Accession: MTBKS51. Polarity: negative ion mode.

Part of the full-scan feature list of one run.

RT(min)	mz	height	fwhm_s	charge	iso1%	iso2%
0.08	190.924	2.3e1	6	-	-	-
0.08	151.924	2.0e0	3	-	-	-
0.09	102.947	2.7e1	5	-	-	-
0.09	183.013	1.3e1	3	-	-	-
0.09	174.876	1.0e1	3	-	-	-
0.09	117.933	5.1e0	5	-	-	-
0.10	165.912	4.1e0	4	-	-	-
0.12	234.901	5.1e0	6	-	-	-
0.12	150.912	4.5e0	4	-	-	-
0.13	118.992	1.2e1	7	-	-	-
0.13	100.928	5.1e0	4	-	-	-
0.13	206.917	3.0e0	3	-	-	-
0.14	262.860	1.3e1	6	-	-	-
0.14	210.945	6.1e0	3	-	-	-
0.14	116.928	1.9e1	13	-	-	-
0.16	178.979	8.7e0	4	-	-	-
0.16	128.922	5.1e0	5	-	-	-
0.16	350.838	3.0e0	6	-	-	-
0.17	229.016	7.1e0	5	-	-	-
0.19	146.934	1.6e1	6	-	-	-
0.19	160.891	5.8e0	5	-	-	-
0.19	130.936	2.0e0	4	-	-	-
0.19	142.891	2.0e0	4	-	-	-
0.19	112.983	2.0e0	5	-	-	-
0.19	217.866	7.1e0	4	-	-	-
0.21	350.838	3.0e0	6	-	-	-
0.22	117.923	3.0e0	3	-	-	-
0.23	146.940	1.7e1	4	-	-	-
0.23	134.987	1.3e1	6	-	-	-
0.23	174.876	7.9e0	9	-	-	-
0.24	270.868	4.1e0	4	-	-	-
0.25	138.012	3.0e0	2	-	-	-
0.28	206.969	2.1e1	4	-	-	-
0.30	134.866	6.1e0	6	-	-	-
0.30	352.847	5.1e0	3	-	-	-
0.30	148.909	2.0e0	6	-	-	-
0.31	183.014	1.6e1	8	-	-	-
0.31	229.015	7.1e0	4	-	-	-
0.31	132.866	3.0e0	4	-	-	-
0.31	611.128	2.0e0	4	-	-	-
0.32	206.974	2.3e1	9	-	-	-
0.32	173.872	1.2e1	9	-	-	-
0.32	115.918	4.1e0	4	-	-	-
0.33	116.927	1.5e1	15	-	-	-
0.33	217.863	7.6e0	4	-	-	-
0.33	187.870	2.0e0	3	-	-	-
0.34	162.986	1.9e1	6	-	-	-
0.36	178.975	1.3e1	4	-	-	-
0.36	129.887	2.0e0	6	-	-	-
0.40	134.987	1.5e1	13	-	-	-
0.40	188.932	2.0e0	4	-	-	-
0.41	102.947	2.6e1	21	-	-	-
0.42	162.893	1.1e1	3	-	-	-
0.42	152.890	4.1e0	3	-	-	-
0.43	132.872	1.0e1	5	-	-	-
0.43	134.869	7.1e0	6	-	-	-
0.43	160.893	4.1e0	3	-	-	-
0.44	132.864	5.1e0	8	-	-	-
0.44	262.851	5.1e0	7	-	-	-
0.45	183.012	1.4e1	5	-	-	-
0.47	217.859	1.0e1	4	-	-	-
0.47	146.944	1.4e1	4	-	-	-
0.47	352.842	6.1e0	5	-	-	-
0.48	173.873	1.2e1	4	-	-	-
0.48	229.019	6.1e0	4	-	-	-
0.50	156.895	8.1e0	6	-	-	-
0.53	230.863	2.0e0	4	-	-	-
0.55	496.703	2.0e0	4	-	-	-
0.56	136.862	3.0e0	5	-	-	-
0.58	262.852	7.1e0	5	-	-	-
0.58	122.893	2.0e0	7	-	-	-
0.59	152.898	5.1e0	3	-	-	-
0.59	136.862	3.0e0	5	-	-	-
0.60	105.934	5.1e0	5	-	-	-
0.61	173.870	1.0e1	5	-	-	-
0.62	262.860	8.1e0	6	-	-	-
0.63	218.862	6.1e0	3	-	-	-
0.63	160.892	7.1e0	2	-	-	-
0.64	137.006	4.3e1	3	-	-	-
0.65	206.971	3.0e1	5	-	-	-
0.65	146.894	6.6e0	3	-	-	-
0.65	100.950	6.1e0	5	-	-	-
0.65	336.851	4.1e0	3	-	-	-
0.66	162.982	2.8e1	4	-	-	-
0.66	210.950	1.3e1	3	-	-	-
0.66	130.886	3.0e0	5	-	-	-
0.67	178.979	1.8e1	4	-	-	-
0.68	102.949	2.6e1	7	-	-	-
0.69	137.009	4.6e1	6	-	-	-
0.71	988.760	3.9e1	3	-	-	-
0.71	992.764	3.3e1	4	-	-	-
0.71	245.958	1.8e1	3	-	-	-
0.72	975.808	4.3e1	3	-	-	-
0.72	892.766	3.9e1	3	-	-	-
0.72	894.772	3.1e1	3	-	-	-
0.72	978.783	2.7e1	3	-	-	-
0.72	664.816	2.6e1	3	-	-	-
0.72	102.969	1.9e1	2	-	-	-
0.72	1232.735	1.7e1	3	-	-	-
0.73	878.792	3.8e1	3	-	-	-
0.73	1218.736	3.2e1	2	-	-	-
0.73	842.841	2.7e1	3	-	-	-
0.73	198.958	1.8e1	3	-	-	-
0.73	1074.823	1.4e1	3	-	-	-
0.79	1456.334	4.5e1	3	-	-	-
0.86	124.983	3.7e1	4	-	-	-
0.88	517.133	3.6e1	2	-	-	-
0.89	194.938	9.1e0	2	-	-	-
0.90	300.044	1.8e1	3	-	-	-
0.90	195.904	1.7e1	3	-	-	-
0.90	103.919	1.7e1	3	-	-	-
0.93	567.032	2.6e1	5	-	-	-
0.95	129.021	4.4e1	6	-	-	-
0.95	644.164	4.0e1	3	-	-	-
0.95	207.048	3.8e1	5	-	-	-
0.95	190.033	3.8e1	2	-	-	-
0.95	117.018	3.1e1	5	-	-	-
0.95	101.023	3.0e1	3	-	-	-
0.95	471.133	3.0e1	3	-	-	-
0.96	638.024	3.9e1	4	-	-	-
0.96	491.979	4.7e1	4	-	-	-
0.97	165.906	3.7e1	3	-	-	-
0.97	362.716	3.6e1	10	-	-	-
0.99	360.708	3.6e1	5	-	-	-
0.99	162.837	1.4e1	6	-	-	-
1.00	504.744	2.7e1	3	-	-	-
1.01	368.811	4.5e1	6	-	-	-
1.01	700.963	3.9e1	7	-	-	-
1.01	549.041	3.6e1	6	-	-	-
1.01	224.803	2.6e1	4	-	-	-
1.02	492.990	3.7e1	4	-	-	-
1.02	406.780	2.1e1	7	-	-	-
1.02	383.762	1.9e1	6	-	-	-
1.02	160.838	1.8e1	4	-	-	-
1.03	163.058	1.6e1	4	-	-	-
1.03	168.887	1.0e1	4	-	-	-
1.04	404.094	3.1e1	3	-	-	-
1.04	270.845	2.7e1	4	-	-	-
1.04	617.945	2.3e1	5	-	-	-
1.04	605.003	1.0e1	5	-	-	-
1.04	119.032	9.1e0	3	-	-	-
1.05	492.982	2.8e1	4	-	-	-
1.05	101.021	2.0e1	5	-	-	-
1.05	618.958	1.5e1	8	-	-	-
1.05	186.856	1.5e1	5	-	-	-
1.06	388.030	3.4e1	7	-	-	-
1.06	145.061	1.0e1	3	-	-	-
1.07	112.988	2.1e1	8	-	-	-
1.07	107.992	6.1e0	3	-	-	-
1.08	247.841	2.6e1	7	-	-	-
1.09	286.804	3.3e1	4	-	-	-
1.09	463.038	1.1e1	3	-	-	-
1.09	288.806	7.1e0	4	-	-	-
1.10	173.008	2.7e1	5	-	-	-
1.10	112.988	2.1e1	8	-	-	-
1.10	145.010	1.8e1	10	-	-	-
1.10	299.020	7.1e0	4	-	-	-
1.11	323.894	2.1e1	5	-	-	-
1.11	111.008	1.2e1	7	-	-	-
1.12	137.009	3.6e1	8	-	-	-
1.12	323.887	2.6e1	10	-	-	-
1.12	134.865	1.1e1	5	-	-	-
1.14	146.047	1.1e1	7	-	-	-
1.16	342.113	1.3e1	5	-	-	-
1.16	497.920	9.1e0	3	-	-	-
1.17	179.049	2.4e1	8	-	-	-
1.18	479.941	2.2e1	4	-	-	-
1.18	457.959	3.6e1	5	-	-	-
1.18	441.991	2.8e1	6	-	-	-
1.18	862.186	9.1e0	5	-	-	-
1.19	705.046	2.3e1	3	-	-	-
1.20	254.073	4.1e1	6	-	-	-
1.20	566.033	3.3e1	7	-	-	-
1.20	160.007	1.9e1	4	-	-	-
1.20	928.862	9.4e0	5	-	-	-
1.20	615.887	7.1e0	6	-	-	-
1.20	878.919	6.1e0	7	-	-	-
1.21	458.964	3.0e1	4	-	-	-
1.21	143.046	2.5e1	7	-	-	-
1.21	781.211	1.1e1	3	-	-	-
1.21	631.816	9.5e0	4	-	-	-
1.22	161.981	3.1e1	4	-	-	-
1.22	479.960	2.5e1	5	-	-	-
1.22	531.904	2.2e1	3	-	-	-
1.22	720.012	1.4e1	4	-	-	-
1.22	116.927	1.3e1	5	-	-	-
1.22	428.000	1.1e1	4	-	-	-
1.23	839.980	1.0e1	4	-	-	-
1.23	913.925	8.1e0	3	-	-	-
1.23	495.936	4.0e1	5	-	-	-
1.23	572.020	3.2e1	4	-	-	-
1.23	145.060	9.6e0	4	-	-	-
1.25	210.081	1.6e1	7	-	-	-
1.25	145.007	8.1e0	5	-	-	-
1.26	853.949	2.3e1	3	-	-	-
1.26	606.866	9.4e0	4	-	-	-
1.26	112.986	9.2e0	4	-	-	-
1.27	359.617	1.0e1	6	-	-	-
1.28	427.989	1.3e1	4	-	-	-
1.29	891.178	2.3e1	4	-	-	-
